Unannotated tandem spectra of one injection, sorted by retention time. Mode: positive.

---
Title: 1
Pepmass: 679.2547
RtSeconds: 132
peaks:
  337.107: 443
  338.107: 89
  365.137: 999
  366.139: 200
  622.055: 42

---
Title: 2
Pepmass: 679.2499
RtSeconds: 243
peaks:
  337.105: 440
  338.108: 104
  339.109: 32
  365.136: 999
  366.138: 220
  367.143: 64
  622.038: 39

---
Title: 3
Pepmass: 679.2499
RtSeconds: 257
peaks:
  337.106: 539
  338.106: 45
  365.137: 999
  366.141: 151
  622.032: 49

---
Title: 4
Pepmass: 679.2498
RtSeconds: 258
peaks:
  337.104: 611
  338.107: 178
  365.135: 999
  366.137: 252
  587.157: 40
  622.027: 71

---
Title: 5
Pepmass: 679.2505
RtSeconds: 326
peaks:
  337.106: 431
  338.109: 95
  365.092: 47
  365.137: 999
  366.140: 282

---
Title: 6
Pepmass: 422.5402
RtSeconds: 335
peaks:
  100.991: 230
  131.001: 999
  149.013: 672
  167.023: 704
  317.995: 209

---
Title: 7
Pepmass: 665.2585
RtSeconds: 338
peaks:
  203.062: 38
  337.103: 68
  425.122: 46
  440.144: 377
  441.144: 131
  540.005: 37
  622.030: 524
  623.035: 51
  665.258: 999

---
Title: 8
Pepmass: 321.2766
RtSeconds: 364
peaks:
  127.074: 74
  139.071: 52
  209.114: 49
  209.151: 999
  210.153: 129
  321.276: 117

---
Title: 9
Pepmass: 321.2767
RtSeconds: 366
peaks:
  131.002: 38
  139.075: 46
  149.012: 67
  167.025: 33
  209.152: 999
  210.152: 114
  321.275: 104

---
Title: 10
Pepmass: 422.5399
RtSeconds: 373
peaks:
  131.001: 799
  149.012: 999
  167.024: 648
  393.973: 379

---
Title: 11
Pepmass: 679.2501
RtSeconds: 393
peaks:
  337.105: 551
  338.107: 108
  365.137: 999
  366.141: 182
  367.141: 35

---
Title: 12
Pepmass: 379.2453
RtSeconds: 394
peaks:
  105.035: 147
  149.060: 999
  150.063: 274
  215.022: 149
  379.242: 572

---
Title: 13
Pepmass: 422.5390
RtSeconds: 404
peaks:
  131.003: 466
  149.012: 999
  167.022: 671
  180.988: 286
  269.937: 180

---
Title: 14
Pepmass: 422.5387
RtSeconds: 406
peaks:
  112.991: 201
  131.004: 999
  149.011: 609
  167.022: 422
  180.985: 210

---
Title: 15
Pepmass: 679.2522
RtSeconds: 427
peaks:
  337.105: 810
  338.106: 89
  365.136: 999
  366.140: 208
  622.029: 51

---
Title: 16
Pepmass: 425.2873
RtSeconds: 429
peaks:
  131.004: 31
  149.011: 44
  167.023: 27
  179.104: 8
  425.288: 999

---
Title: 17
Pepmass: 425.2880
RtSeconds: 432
peaks:
  131.002: 375
  149.013: 827
  167.021: 369
  337.201: 413
  355.217: 819
  423.276: 251
  425.287: 999

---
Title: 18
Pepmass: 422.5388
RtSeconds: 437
peaks:
  131.001: 912
  149.011: 999
  150.015: 157
  167.024: 503
  223.053: 173
  351.175: 178
  369.191: 165
  377.013: 167

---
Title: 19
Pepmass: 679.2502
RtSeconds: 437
peaks:
  337.104: 453
  338.107: 82
  365.136: 999
  366.139: 282
  367.143: 35
  622.028: 47

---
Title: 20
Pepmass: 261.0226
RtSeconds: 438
peaks:
  98.976: 75
  112.991: 94
  131.002: 936
  134.996: 52
  149.012: 999
  166.980: 81
  167.022: 579
  168.978: 129
  184.987: 172
  223.050: 54

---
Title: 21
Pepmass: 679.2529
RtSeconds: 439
peaks:
  337.105: 371
  338.107: 72
  365.136: 999
  366.140: 266

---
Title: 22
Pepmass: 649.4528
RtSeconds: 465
peaks:
  337.105: 999
  338.109: 149
  649.449: 309

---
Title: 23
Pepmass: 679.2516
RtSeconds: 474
peaks:
  337.106: 510
  338.106: 156
  365.137: 999
  366.142: 270
  367.142: 40

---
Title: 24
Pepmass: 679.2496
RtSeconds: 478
peaks:
  337.105: 734
  338.109: 122
  365.135: 999
  366.141: 268
  367.142: 34

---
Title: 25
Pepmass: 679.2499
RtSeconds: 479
peaks:
  337.105: 601
  338.111: 132
  365.136: 999
  366.140: 241
  367.145: 50

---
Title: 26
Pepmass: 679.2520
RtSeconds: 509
peaks:
  337.104: 764
  338.108: 136
  349.271: 183
  350.272: 122
  353.268: 103
  365.136: 999
  366.142: 368
  367.142: 41
  677.478: 148

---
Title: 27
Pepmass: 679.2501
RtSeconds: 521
peaks:
  337.105: 533
  338.109: 92
  365.031: 40
  365.135: 999
  366.138: 209
  367.141: 42

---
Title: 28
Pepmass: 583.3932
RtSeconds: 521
peaks:
  337.106: 60
  558.032: 50
  583.392: 999

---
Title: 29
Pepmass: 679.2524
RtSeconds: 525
peaks:
  337.062: 47
  337.106: 488
  338.109: 157
  365.137: 999
  366.112: 50
  366.140: 228
  367.139: 33

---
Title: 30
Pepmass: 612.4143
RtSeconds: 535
peaks:
  337.099: 55
  612.413: 999

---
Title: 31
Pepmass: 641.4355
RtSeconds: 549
peaks:
  117.089: 59
  337.114: 48
  641.436: 999

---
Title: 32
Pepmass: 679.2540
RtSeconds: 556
peaks:
  337.105: 463
  338.107: 102
  365.136: 999
  366.141: 264
  367.145: 52

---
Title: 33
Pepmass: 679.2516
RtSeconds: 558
peaks:
  337.106: 458
  338.108: 111
  365.137: 999
  366.137: 223
  367.145: 32

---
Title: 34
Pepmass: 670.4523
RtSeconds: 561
peaks:
  389.251: 38
  447.297: 45
  563.378: 54
  667.412: 47
  670.456: 999

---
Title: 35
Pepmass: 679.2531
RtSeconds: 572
peaks:
  117.089: 40
  337.105: 484
  338.106: 115
  365.137: 999
  366.141: 216
  367.142: 33

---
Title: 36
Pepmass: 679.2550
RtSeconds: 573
peaks:
  337.105: 586
  338.110: 139
  365.137: 999
  366.136: 273

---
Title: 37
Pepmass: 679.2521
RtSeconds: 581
peaks:
  337.104: 478
  338.112: 58
  365.137: 999
  366.139: 222
  367.146: 44
  381.381: 89
  645.631: 87
  646.636: 32

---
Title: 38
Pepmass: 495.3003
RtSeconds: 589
peaks:
  494.567: 144
  495.215: 25
  495.301: 999
  495.569: 53

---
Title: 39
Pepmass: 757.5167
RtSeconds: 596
peaks:
  337.108: 84
  365.132: 53
  447.288: 33
  505.329: 35
  755.451: 50
  757.516: 999

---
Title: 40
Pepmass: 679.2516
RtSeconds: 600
peaks:
  337.106: 474
  338.110: 103
  340.358: 85
  365.137: 999
  366.143: 261
  677.412: 52
  677.474: 51

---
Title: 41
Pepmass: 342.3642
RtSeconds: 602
peaks:
  88.076: 157
  340.357: 999
  342.366: 39

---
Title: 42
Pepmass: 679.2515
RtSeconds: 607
peaks:
  337.104: 471
  338.109: 66
  365.136: 999
  366.138: 273
  677.407: 37

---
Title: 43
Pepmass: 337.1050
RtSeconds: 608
peaks:
  337.106: 999

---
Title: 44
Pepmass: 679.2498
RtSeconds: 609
peaks:
  337.105: 537
  338.112: 107
  365.136: 999
  366.139: 235
  367.135: 37
  677.434: 50

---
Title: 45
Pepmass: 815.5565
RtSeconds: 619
peaks:
  157.105: 37
  186.122: 47
  337.106: 651
  338.110: 148
  505.328: 44
  815.557: 999

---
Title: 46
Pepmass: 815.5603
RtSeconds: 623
peaks:
  184.072: 49
  337.105: 141
  338.106: 37
  365.137: 42
  389.254: 36
  563.376: 36
  815.560: 999

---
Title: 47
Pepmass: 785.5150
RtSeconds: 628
peaks:
  184.072: 69
  284.815: 49
  337.105: 158
  417.244: 55
  762.995: 44
  785.514: 999

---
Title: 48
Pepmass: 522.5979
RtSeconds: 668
peaks:
  190.903: 143
  522.597: 999

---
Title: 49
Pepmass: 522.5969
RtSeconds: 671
peaks:
  190.903: 110
  522.598: 999

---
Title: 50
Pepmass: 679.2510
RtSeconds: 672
peaks:
  337.105: 398
  338.106: 131
  365.137: 999
  366.140: 265
  677.410: 50

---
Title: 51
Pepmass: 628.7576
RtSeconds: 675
peaks:
  337.102: 49
  438.287: 41
  505.331: 51
  628.759: 999

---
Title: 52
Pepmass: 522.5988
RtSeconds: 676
peaks:
  190.902: 120
  522.598: 999

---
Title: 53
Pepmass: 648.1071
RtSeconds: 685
peaks:
  337.106: 999
  338.109: 136
  648.104: 205

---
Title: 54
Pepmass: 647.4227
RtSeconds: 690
peaks:
  337.105: 999
  338.109: 135
  647.425: 295

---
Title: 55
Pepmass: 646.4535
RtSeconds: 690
peaks:
  337.105: 999
  338.116: 35
  632.084: 34
  632.422: 34
  632.764: 38

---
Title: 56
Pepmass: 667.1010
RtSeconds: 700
peaks:
  331.211: 60
  337.106: 116
  394.242: 55
  447.293: 62
  651.436: 73
  667.105: 999

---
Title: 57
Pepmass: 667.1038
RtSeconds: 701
peaks:
  337.105: 60
  475.287: 41
  651.443: 79
  651.763: 51
  652.103: 51
  667.104: 999

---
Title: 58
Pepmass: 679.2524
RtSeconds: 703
peaks:
  337.105: 449
  338.108: 101
  365.061: 32
  365.136: 999
  366.138: 193
  677.416: 51

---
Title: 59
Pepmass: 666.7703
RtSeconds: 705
peaks:
  337.107: 105
  380.247: 50
  409.265: 56
  417.250: 46
  510.335: 43
  651.433: 52
  651.772: 44
  666.770: 999

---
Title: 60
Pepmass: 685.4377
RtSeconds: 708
peaks:
  337.104: 39
  685.436: 999

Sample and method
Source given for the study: food fermentation metagenome
MS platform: maXis
Preparation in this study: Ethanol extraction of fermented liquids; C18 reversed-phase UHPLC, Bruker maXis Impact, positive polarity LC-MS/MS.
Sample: method: C18 RP-UHPLC, positive mode, maXis Impact; extract: ethanol
Data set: GFOP - Food - Plate3 fermentedLQ
Repository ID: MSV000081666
